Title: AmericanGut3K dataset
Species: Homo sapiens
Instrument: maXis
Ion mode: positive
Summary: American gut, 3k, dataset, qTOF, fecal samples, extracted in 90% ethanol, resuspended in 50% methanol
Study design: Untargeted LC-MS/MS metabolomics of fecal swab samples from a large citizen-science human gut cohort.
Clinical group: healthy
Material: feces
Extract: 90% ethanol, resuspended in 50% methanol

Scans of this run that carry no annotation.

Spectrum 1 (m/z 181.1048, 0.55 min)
96.0416 13,
110.0334 12,
110.0588 9,
119.0678 10,
121.0625 9,
122.0592 10,
129.0998 9,
129.9812 9,
136.0715 11,
137.0757 12,
138.0213 14,
145.0134 9,
147.0412 13,
147.0631 11,
150.0536 17,
154.9130 11,
154.9945 9,
163.0555 10,
163.0857 100,
164.0835 9,
165.0530 8,
167.0419 10

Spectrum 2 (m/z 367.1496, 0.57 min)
121.0639 9,
132.0822 11,
144.0786 23,
160.0751 22,
168.0793 10,
171.0961 10,
182.0590 13,
183.0561 9,
184.0740 12,
188.0707 11,
189.0830 10,
202.0852 9,
219.0495 13,
219.1074 9,
230.0788 19,
231.0927 11,
247.1054 34,
261.1008 10,
325.9598 10,
350.1125 12,
350.1394 11,
367.1489 100

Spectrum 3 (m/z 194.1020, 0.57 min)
84.0605 7,
86.0600 7,
97.0293 10,
124.0198 6,
124.0521 6,
129.1015 7,
130.0627 7,
131.0601 7,
134.0959 13,
135.0441 9,
135.0892 9,
136.1183 8,
141.0547 9,
148.0735 7,
158.0589 9,
165.0764 6,
176.0874 7,
179.0430 8,
188.0245 7,
189.0055 10,
189.0411 8,
194.1040 100

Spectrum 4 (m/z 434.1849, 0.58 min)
127.0853 14,
159.0586 14,
168.1098 10,
171.1486 9,
174.0095 11,
181.0590 11,
184.1371 10,
186.0719 12,
189.0256 11,
272.1396 11,
274.0716 11,
289.1678 11,
301.1718 10,
304.0992 13,
309.0959 11,
323.1603 15,
324.1578 12,
374.1642 13,
389.1847 11,
418.0948 10,
432.2039 18,
434.1890 100

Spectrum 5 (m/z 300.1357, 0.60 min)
85.0758 18,
88.0213 7,
89.0853 6,
116.0686 6,
117.0475 100,
124.0520 11,
124.0775 43,
125.0051 58,
138.0900 7,
152.0516 9,
153.0335 18,
163.0433 6,
166.0858 7,
170.0593 13,
171.0636 16,
205.1171 7,
211.0885 79,
212.0906 14,
231.0498 7,
256.1482 72,
257.1438 6,
281.1574 7

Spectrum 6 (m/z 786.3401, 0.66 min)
133.9835 7,
143.0709 20,
167.0925 7,
183.0861 13,
184.9991 7,
185.0829 12,
203.0909 19,
210.0500 9,
221.0985 17,
223.8451 8,
298.0931 12,
301.0266 7,
311.9489 13,
328.1001 7,
401.1093 8,
403.1750 10,
457.1531 8,
481.1932 12,
525.1559 7,
526.1626 8,
622.0266 100,
784.2631 8

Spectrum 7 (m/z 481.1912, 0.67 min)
75.0536 4,
136.0509 3,
150.0595 5,
166.0609 4,
170.0696 3,
175.0569 4,
213.1391 4,
217.2561 3,
250.1076 4,
273.0738 4,
280.1532 5,
314.1463 4,
317.0620 7,
321.1475 4,
332.1679 4,
342.0349 4,
415.0586 4,
463.1799 4,
478.1797 4,
479.2283 7,
479.2738 4,
481.1890 100

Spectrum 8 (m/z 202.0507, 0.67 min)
85.0614 9,
100.1136 11,
112.0881 7,
125.0222 100,
129.1000 9,
141.0360 9,
144.0631 8,
147.0752 8,
147.1048 8,
155.0488 6,
157.1046 7,
168.0483 6,
178.1040 9,
180.1044 7,
183.0648 10,
183.1057 5,
185.0256 47,
185.0997 5,
190.0562 10,
202.0502 24

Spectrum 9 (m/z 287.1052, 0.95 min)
86.0676 9,
88.0221 95,
94.0472 13,
95.0481 12,
116.0139 59,
116.0346 15,
125.0037 14,
127.0177 25,
134.0280 14,
160.0061 15,
170.0627 35,
185.1052 20,
198.0582 47,
215.1223 23,
239.0858 8,
241.0701 9,
242.0484 100,
243.0439 13,
244.1870 18,
270.1229 9,
285.1412 9,
287.1032 20

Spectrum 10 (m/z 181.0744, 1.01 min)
83.0851 6,
120.0391 5,
137.0770 7,
138.0641 30,
151.0361 5,
155.0426 8,
163.9379 7,
164.0216 6,
181.0720 100

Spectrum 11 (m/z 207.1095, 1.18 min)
84.9602 5,
102.9693 4,
109.1001 6,
125.0016 10,
126.1057 4,
129.1006 9,
133.0742 7,
136.0974 9,
137.0768 5,
145.0398 7,
148.0511 8,
164.1210 6,
185.0223 5,
188.0292 5,
189.0698 7,
189.1115 4,
202.0264 8,
207.1079 100

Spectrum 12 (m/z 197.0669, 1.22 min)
84.0460 3,
129.1003 5,
137.0367 7,
140.0229 5,
140.0464 29,
151.0204 9,
151.0644 4,
154.0856 4,
158.0528 5,
173.9996 5,
176.0726 4,
179.0443 4,
197.0688 100

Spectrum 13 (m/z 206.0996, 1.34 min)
85.0286 2,
117.0599 3,
118.0641 16,
123.0715 2,
130.0651 3,
132.0820 6,
133.0861 2,
142.0661 4,
143.0754 5,
144.0792 12,
146.0348 2,
146.0598 54,
146.9350 2,
147.0654 6,
155.0859 2,
159.0903 9,
170.0579 8,
184.0665 2,
188.0269 2,
188.0697 100,
189.0696 24,
190.0786 3

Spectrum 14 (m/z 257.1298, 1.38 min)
86.0613 100,
89.0579 5,
132.0428 4,
142.0896 7,
147.0769 4,
151.0925 5,
156.0040 5,
157.0508 7,
178.1188 5,
180.0654 4,
182.9917 5,
185.1287 6,
194.0529 6,
199.0450 4,
211.1080 4,
212.0710 53,
212.2041 6,
225.1045 7,
236.0617 5,
239.1528 13,
250.9558 4,
257.1284 36

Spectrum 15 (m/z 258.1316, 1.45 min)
86.0596 100,
90.0625 5,
98.0544 5,
106.0640 5,
117.0678 6,
132.0723 5,
163.1267 5,
167.0186 6,
175.0544 6,
181.0781 5,
189.9949 5,
197.0810 5,
201.0544 5,
202.0979 5,
203.0642 6,
212.0727 23,
214.0720 6,
221.0682 7,
241.0978 5,
242.1820 5,
244.1789 6,
253.0943 5

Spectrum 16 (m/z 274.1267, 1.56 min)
86.0951 9,
101.0755 13,
101.1072 10,
125.0284 22,
142.0429 10,
143.1145 11,
157.1005 8,
161.0791 10,
165.0342 7,
180.9057 10,
197.0847 10,
219.0459 11,
221.0438 13,
221.1078 10,
225.0584 9,
227.0824 15,
252.0127 10,
253.0606 10,
259.1091 9,
266.9000 9,
272.1447 12,
274.1261 100

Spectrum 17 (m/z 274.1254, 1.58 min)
84.0796 7,
101.0722 16,
114.0522 9,
121.0609 8,
125.0257 17,
129.0838 8,
151.0860 5,
175.0468 5,
179.8418 7,
181.0737 5,
194.1189 8,
194.9473 6,
201.0661 7,
203.9893 6,
205.1673 9,
209.0727 6,
232.0874 6,
240.1404 4,
242.1103 9,
246.1027 6,
259.1195 6,
274.1251 100

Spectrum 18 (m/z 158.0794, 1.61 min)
90.0371 6,
94.0400 59,
96.0560 6,
99.0904 5,
106.9405 4,
114.0880 6,
126.0150 14,
129.0994 7,
131.0621 100,
132.0441 7,
139.0995 14,
140.1064 28,
149.0125 6,
155.0606 6

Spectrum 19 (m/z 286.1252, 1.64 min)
115.0496 100,
116.0718 9,
125.0054 3,
127.0199 12,
128.0216 4,
128.9834 5,
141.0229 4,
150.0589 4,
151.0838 4,
159.0223 29,
160.0224 4,
173.0896 4,
181.0659 5,
188.0698 3,
235.0642 4,
241.0644 86,
243.0731 4,
250.0694 4,
256.1349 5,
268.1293 8,
269.0701 4,
278.1068 5

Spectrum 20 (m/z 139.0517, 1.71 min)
94.0349 10,
100.0360 14,
100.9902 5,
116.9661 30,
119.0008 7,
125.0066 8,
126.0434 40,
129.9758 6,
135.0495 42,
139.0517 100

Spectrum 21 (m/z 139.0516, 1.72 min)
79.0223 6,
82.0144 8,
95.9706 6,
113.0370 24,
117.0386 7,
118.9993 6,
119.0196 4,
126.0427 40,
135.0423 6,
137.0127 4,
139.0510 100

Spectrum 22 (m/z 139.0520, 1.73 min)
91.0248 9,
94.0371 11,
100.9916 6,
112.9417 7,
113.0377 10,
117.0371 10,
122.0435 9,
126.0451 45,
132.9527 8,
135.0470 38,
136.0483 10,
139.0533 100

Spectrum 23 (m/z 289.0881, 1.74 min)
90.9820 9,
102.0545 6,
106.0521 6,
120.0808 7,
129.1015 7,
130.0986 6,
131.0513 7,
146.0569 6,
149.0617 8,
184.9394 6,
211.0828 6,
218.0827 7,
221.0754 10,
229.1409 7,
231.0847 13,
239.0816 6,
243.1782 6,
260.8833 8,
271.1245 7,
275.0817 7,
282.0367 7,
289.0889 100

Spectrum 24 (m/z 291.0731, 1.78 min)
116.0728 18,
149.0589 20,
159.0801 21,
162.0891 17,
165.0970 22,
177.0469 19,
182.0835 19,
191.0674 20,
193.1058 19,
199.1039 25,
199.1206 21,
208.9940 19,
222.0274 24,
223.0260 26,
242.0193 21,
265.0429 23,
267.0470 19,
273.0653 27,
276.0249 23,
277.1585 17,
279.3292 22,
289.0888 100

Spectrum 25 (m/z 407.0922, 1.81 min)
126.0578 22,
134.0992 14,
157.0049 9,
172.0752 11,
175.0321 11,
175.1058 14,
212.0869 10,
213.9917 11,
217.0708 11,
217.0961 10,
231.0506 9,
252.1436 15,
272.1292 9,
287.1455 25,
339.2165 14,
343.1327 11,
353.0299 11,
360.1412 18,
375.1634 12,
388.2858 10,
404.1949 14,
407.0946 100

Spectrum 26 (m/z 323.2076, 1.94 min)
100.0698 3,
124.0723 4,
126.0920 4,
129.1049 3,
134.0883 3,
136.0754 33,
138.0548 4,
163.0879 12,
164.0697 82,
165.0702 6,
171.0228 5,
181.0984 34,
182.0808 100,
183.0814 3,
223.1017 3,
259.0619 3,
290.7718 3,
299.6841 3,
306.1748 6,
315.1174 3,
321.1049 4,
321.1486 9

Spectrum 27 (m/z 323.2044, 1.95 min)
86.0563 2,
126.0895 5,
127.0895 2,
129.1027 4,
136.0754 19,
137.0757 3,
138.1759 3,
163.0884 6,
164.0699 53,
165.0770 3,
180.1156 5,
181.0605 2,
181.0953 33,
182.0435 3,
182.0817 100,
183.0872 11,
194.0821 3,
220.0525 3,
246.0806 4,
303.1391 10,
321.1467 12,
321.2417 3

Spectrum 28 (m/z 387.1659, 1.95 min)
125.0055 14,
129.0596 12,
130.0594 19,
144.0833 12,
163.0857 14,
176.0500 46,
181.0754 13,
184.0694 13,
191.1137 13,
203.0835 11,
213.0967 12,
217.0830 12,
231.0674 11,
247.1525 12,
270.0947 23,
297.1218 12,
315.1467 100,
316.1497 18,
322.6683 11,
342.1029 17,
345.1210 11,
377.7114 17

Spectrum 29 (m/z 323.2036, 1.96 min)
84.0831 3,
124.0733 6,
126.0929 4,
129.1026 2,
136.0752 19,
137.0824 4,
163.0842 7,
164.0696 50,
165.0768 6,
181.0964 33,
182.0805 100,
183.0832 8,
197.0681 3,
199.0954 3,
213.0934 3,
232.1288 3,
259.0758 3,
260.1901 3,
277.0992 4,
303.1376 8,
308.0291 2,
321.1531 16

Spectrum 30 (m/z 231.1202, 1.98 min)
103.0503 6,
109.0679 7,
113.0219 10,
116.0714 6,
127.0899 5,
138.0553 14,
142.0689 7,
143.0834 5,
146.9604 7,
168.1415 8,
170.0686 8,
175.0762 5,
185.0300 8,
185.2162 6,
186.0593 5,
197.1233 6,
202.0883 8,
208.0480 8,
208.9770 6,
209.0947 6,
214.1241 5,
231.1171 100

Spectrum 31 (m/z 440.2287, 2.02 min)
129.0690 9,
130.0928 10,
171.0163 9,
174.0915 11,
186.1229 8,
187.0222 8,
190.1288 9,
201.1217 10,
224.1076 9,
231.0879 9,
241.1090 8,
244.1548 11,
246.1854 16,
292.1342 12,
296.1628 9,
308.1413 8,
354.1571 9,
358.1187 7,
397.2086 9,
422.2079 17,
423.2260 13,
440.2305 100

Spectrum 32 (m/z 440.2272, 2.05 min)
116.0574 4,
127.0751 3,
133.0657 6,
136.0784 8,
145.0620 4,
170.0268 4,
172.0773 4,
187.0734 4,
201.1263 12,
236.0867 6,
258.9060 4,
274.0364 5,
291.0865 4,
306.0635 3,
340.1012 4,
355.2506 5,
366.1521 3,
404.2567 4,
411.2554 3,
422.2234 14,
438.1812 3,
440.2265 100

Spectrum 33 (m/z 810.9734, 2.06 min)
126.0552 12,
128.0703 25,
138.0560 41,
146.0780 7,
168.0646 17,
170.0799 85,
171.0837 13,
182.0440 6,
186.0765 5,
188.0911 100,
189.0952 15,
204.0854 14,
218.0639 13,
387.1372 9,
405.1487 18,
421.1483 23,
423.1556 10,
572.2034 5,
608.2289 37,
609.2343 13,
610.2339 7,
810.9618 5

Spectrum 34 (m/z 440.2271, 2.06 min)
131.0563 4,
133.0579 5,
141.0666 3,
145.0626 3,
156.0769 3,
201.0952 3,
201.1273 14,
231.0960 3,
246.1846 3,
264.1316 4,
286.2107 3,
316.0916 3,
316.2740 3,
329.0995 3,
365.1564 3,
369.0414 4,
371.1400 4,
386.1305 3,
422.2163 20,
423.2217 5,
438.2214 3,
440.2285 100

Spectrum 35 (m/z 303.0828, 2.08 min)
119.9927 100,
121.9887 19,
163.9822 65,
170.0664 13,
172.0768 38,
183.0848 9,
196.0758 14,
198.0568 10,
198.0898 14,
199.1841 9,
200.0714 13,
200.1080 42,
214.1323 8,
217.1366 23,
226.0884 10,
244.0263 10,
256.0653 12,
259.0874 14,
261.1268 15,
269.0943 9,
270.0742 31,
284.0909 10

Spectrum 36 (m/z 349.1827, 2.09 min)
84.0408 7,
91.0575 9,
115.0861 8,
117.0556 7,
119.0481 7,
138.0474 7,
182.0782 7,
191.0668 8,
203.0755 7,
213.0914 9,
218.0762 7,
229.1359 8,
233.0432 7,
248.1372 7,
256.0023 7,
288.0849 8,
312.1603 8,
313.0920 7,
324.1223 10,
332.1410 7,
347.1825 8,
349.1876 100

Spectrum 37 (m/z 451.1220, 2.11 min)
87.0435 4,
90.0691 5,
120.0790 5,
168.0254 4,
169.0742 5,
195.0650 5,
207.0114 4,
221.1418 3,
225.0337 3,
234.0888 9,
235.0721 4,
267.0880 4,
302.1023 5,
309.1390 4,
328.1253 4,
331.1691 10,
365.1113 3,
371.1648 5,
411.2013 3,
435.1588 5,
448.2258 5,
451.1227 100

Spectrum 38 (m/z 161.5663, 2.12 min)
100.9906 12,
118.9997 6,
122.0453 9,
124.9894 6,
125.0433 5,
126.0434 68,
135.0519 14,
137.0110 10,
139.0510 57,
144.1057 8,
145.0165 11,
146.9996 5,
148.0571 100

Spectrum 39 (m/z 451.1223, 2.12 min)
102.9934 8,
110.0764 10,
120.0791 22,
133.1048 10,
152.0701 8,
166.0965 18,
212.0301 9,
216.1287 8,
241.0842 9,
268.1503 9,
281.1950 10,
294.1000 9,
331.1695 8,
351.0989 10,
351.1616 9,
359.1292 11,
383.0965 9,
415.0405 9,
435.0182 8,
448.7217 8,
449.1050 8,
451.1191 100

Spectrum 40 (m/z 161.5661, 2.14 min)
100.0283 8,
100.9893 10,
105.0690 6,
109.0338 5,
113.0345 8,
117.0379 30,
118.9988 12,
122.0417 9,
126.0447 49,
128.9864 8,
137.0071 9,
139.0518 100,
140.0460 8,
141.0496 7,
142.9964 5,
145.0145 27,
146.0205 5,
148.0586 59,
149.0493 6,
155.0173 7

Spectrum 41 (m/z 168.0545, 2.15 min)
79.0555 3,
84.9608 2,
100.0280 2,
104.0168 3,
113.0365 2,
125.9872 2,
126.0444 13,
126.9719 2,
133.0148 2,
134.0321 2,
135.0473 6,
139.0520 25,
143.9952 5,
144.9791 3,
146.0424 10,
148.0577 7,
150.0134 2,
151.0975 5,
152.9548 2,
156.0075 2,
162.0020 2,
168.0553 100

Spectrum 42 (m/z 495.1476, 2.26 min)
153.0494 2,
156.0840 2,
158.1093 2,
180.0948 2,
204.0971 2,
239.0565 2,
252.0569 2,
265.1104 2,
294.0855 2,
309.9882 2,
360.0943 2,
375.1957 12,
376.1975 3,
415.2160 3,
451.1241 2,
477.1394 2,
492.1251 2,
492.2156 2,
493.1045 2,
493.2346 2,
493.5929 2,
495.1483 100

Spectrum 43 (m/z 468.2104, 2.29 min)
89.0599 27,
91.0634 7,
133.0851 33,
134.0885 9,
160.0912 4,
177.1098 20,
195.0571 5,
205.1059 4,
208.1773 4,
239.1130 5,
283.1740 4,
309.1866 5,
358.6773 5,
371.2262 100,
372.2336 17,
388.2560 77,
389.2640 11,
393.2076 7,
412.1605 5,
417.4959 5,
432.1834 5,
465.2549 7

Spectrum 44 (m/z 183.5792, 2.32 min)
91.0223 2,
113.0365 3,
117.0320 3,
119.0001 6,
124.1075 2,
126.0449 14,
137.0127 2,
139.0515 33,
142.9986 4,
145.0196 9,
148.0583 17,
152.0597 5,
153.0577 3,
161.0645 100,
162.0652 2,
163.0264 21,
163.0617 5,
181.0370 13

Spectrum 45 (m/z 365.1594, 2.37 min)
305.1559 13,
306.1603 3,
363.1620 100,
365.1614 8

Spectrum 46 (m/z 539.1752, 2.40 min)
169.0704 2,
185.0914 2,
193.0392 2,
219.0771 2,
237.0722 2,
243.8192 2,
253.0701 2,
265.1047 2,
271.3331 2,
323.1825 2,
375.2071 2,
376.1600 2,
377.1929 2,
419.2260 15,
420.2360 2,
437.2256 3,
438.2402 3,
439.2327 6,
501.1311 2,
537.2037 3,
537.2744 2,
539.1752 100

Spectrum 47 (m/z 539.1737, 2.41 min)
136.0723 2,
166.9360 1,
171.0725 1,
215.1411 1,
239.0885 1,
253.1363 1,
419.2257 11,
420.2335 3,
437.2352 4,
438.2351 3,
439.2442 4,
440.2326 1,
455.2166 1,
468.2390 1,
482.4698 1,
498.2933 1,
512.1904 1,
518.5696 1,
523.2646 1,
530.2645 1,
537.2568 2,
539.1745 100

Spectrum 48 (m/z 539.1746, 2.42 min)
133.0994 2,
142.0611 2,
193.0282 2,
195.0621 2,
224.0566 2,
239.0809 3,
275.0831 2,
283.1134 2,
298.1266 2,
309.1296 2,
341.6604 2,
377.1318 2,
419.2244 16,
420.2323 2,
437.2337 12,
438.2470 4,
439.2438 6,
440.2416 2,
441.2523 2,
524.2252 2,
537.2006 3,
539.1740 100

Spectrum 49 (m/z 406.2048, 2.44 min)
120.0729 7,
154.1246 5,
166.0927 4,
185.1374 5,
193.0973 7,
204.1419 4,
211.8139 4,
217.0244 4,
226.1601 6,
229.1598 5,
243.9962 4,
254.0779 4,
261.1516 14,
278.1115 5,
297.1150 4,
329.1313 6,
354.1354 4,
366.1750 4,
371.2197 4,
404.1760 9,
404.6755 4,
406.2045 100

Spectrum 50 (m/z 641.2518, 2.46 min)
89.0594 19,
90.0647 1,
133.0854 23,
134.0864 1,
156.0112 11,
157.0158 1,
177.1118 11,
221.1386 2,
265.1664 1,
271.0303 17,
272.0319 1,
283.1763 3,
327.2012 2,
371.2274 100,
372.2308 19,
373.2315 2

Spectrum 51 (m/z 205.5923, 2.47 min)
121.8585 4,
126.0448 11,
135.0488 3,
139.0507 20,
145.0145 5,
148.0559 13,
149.0598 3,
151.0248 4,
151.0841 3,
160.0563 3,
161.0125 3,
161.0651 77,
162.0688 5,
163.0278 14,
181.0358 18,
182.0427 3,
183.0776 100,
186.1496 3,
187.0325 3,
188.0970 3,
189.0425 13,
196.0871 3

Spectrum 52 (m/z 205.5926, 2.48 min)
92.0513 4,
98.9581 3,
100.9914 7,
113.0380 3,
119.0015 8,
126.0439 16,
133.0517 4,
139.0542 44,
145.0163 14,
148.0573 12,
152.0578 3,
161.0646 94,
162.0704 3,
163.0258 28,
164.0299 6,
166.1827 5,
169.0216 3,
174.0711 7,
181.0384 17,
183.0796 100,
189.0446 13,
192.0801 4

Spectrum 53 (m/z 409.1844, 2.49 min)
349.1833 12,
350.1863 3,
407.1885 100,
409.1838 12

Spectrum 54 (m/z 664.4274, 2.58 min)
133.0664 2,
201.1290 3,
232.1699 17,
233.1721 2,
250.1800 100,
251.1830 19,
252.1849 1,
415.2590 1,
453.1999 1

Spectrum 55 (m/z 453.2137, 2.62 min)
393.2089 9,
394.2160 2,
451.2149 100,
453.2116 12

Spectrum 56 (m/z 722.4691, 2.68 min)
133.0680 1,
201.1276 4,
246.1867 17,
247.1884 2,
264.1405 1,
264.1949 100,
265.1983 25,
459.2797 2,
497.2306 2

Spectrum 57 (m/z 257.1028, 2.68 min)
89.0538 8,
103.0775 8,
116.9632 6,
147.0393 46,
148.0401 8,
152.9969 7,
160.0463 48,
160.9735 11,
178.9973 24,
181.0582 9,
182.0568 25,
203.0730 7,
204.0672 22,
205.0183 13,
209.0789 11,
209.1380 7,
218.0306 7,
220.0868 7,
221.0258 8,
235.0938 24,
239.1398 9,
257.1026 100

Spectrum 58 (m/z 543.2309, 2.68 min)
133.0863 5,
145.0189 3,
187.1061 4,
189.0410 6,
207.0523 7,
215.1380 5,
229.1507 5,
233.0697 5,
249.1156 5,
251.0819 12,
252.0853 4,
277.0949 11,
278.0943 5,
321.1189 5,
347.1429 7,
413.2118 4,
453.1974 10,
481.2529 3,
497.2267 100,
498.2332 29,
499.2347 7,
541.2842 6

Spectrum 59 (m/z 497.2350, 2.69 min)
85.0830 1,
120.0787 1,
126.0881 1,
133.0809 1,
136.0749 1,
142.0904 1,
165.0662 1,
177.1052 1,
222.0959 1,
249.1147 2,
292.0921 1,
305.1189 1,
401.2147 1,
423.1058 1,
437.2355 5,
451.1370 1,
459.2845 1,
469.5742 1,
494.2351 1,
494.2815 3,
495.2413 45,
497.2341 100

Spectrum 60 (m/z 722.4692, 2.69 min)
129.0676 2,
153.0901 2,
181.1002 2,
200.1241 1,
219.0882 2,
226.0916 1,
246.1852 13,
247.1841 2,
251.0809 2,
264.1951 100,
264.3278 2,
265.2009 22,
266.2008 4,
294.1527 2,
315.1539 2,
435.9404 2,
459.2819 2,
592.7787 2,
627.7957 1,
644.9541 2,
699.4263 2,
719.3602 2
